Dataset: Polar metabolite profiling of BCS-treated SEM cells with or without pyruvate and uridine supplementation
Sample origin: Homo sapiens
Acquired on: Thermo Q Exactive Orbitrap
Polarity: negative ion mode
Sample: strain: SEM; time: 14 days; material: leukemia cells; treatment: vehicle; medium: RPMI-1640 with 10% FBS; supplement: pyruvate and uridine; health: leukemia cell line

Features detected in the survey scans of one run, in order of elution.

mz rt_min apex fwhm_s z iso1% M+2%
145.051 6.04 1.2e5 13 - - -
185.112 6.04 1.0e5 6 - - -
377.054 6.04 7.2e4 4 - - -
405.048 6.04 5.4e4 9 - - -
564.021 6.05 9.9e4 25 - - -
274.988 6.05 9.3e4 12 - - -
248.973 6.06 4.6e5 153 - - -
256.236 6.06 4.3e5 137 - - -
284.268 6.06 3.0e5 58 - - -
395.174 6.06 2.5e5 12 - - -
229.977 6.06 2.4e5 36 - - -
148.033 6.06 1.9e5 33 - - -
260.986 6.06 1.9e5 6 - - -
339.200 6.06 1.8e5 12 - - -
415.010 6.06 1.4e5 23 - - -
222.982 6.06 1.0e5 10 - - -
298.047 6.06 9.2e4 6 - - -
258.093 6.06 7.6e4 6 - - -
365.055 6.06 7.4e4 9 - - -
86.025 6.06 6.8e4 6 - - -
425.004 6.06 6.7e4 10 - - -
248.002 6.06 6.3e4 6 - - -
573.031 6.08 1.0e5 37 - - -
383.047 6.08 7.6e5 27 - - -
83.014 6.08 5.7e5 27 - - -
557.023 6.08 2.3e5 29 1 30 -
373.022 6.08 2.2e5 17 - - -
127.004 6.08 2.0e5 24 - - -
124.988 6.08 1.7e5 28 - - -
80.779 6.08 1.5e5 7 - - -
762.970 6.08 1.5e5 9 - - -
135.945 6.08 1.2e5 12 - - -
269.212 6.08 1.1e5 3 - - -
269.249 6.08 1.0e5 10 - - -
363.179 6.08 8.0e4 18 - - -
326.188 6.08 7.5e4 7 - - -
627.949 6.08 7.2e4 7 - - -
263.040 6.08 5.8e4 7 - - -
279.233 6.08 5.5e4 4 - - -
390.036 6.10 9.0e5 14 - - -
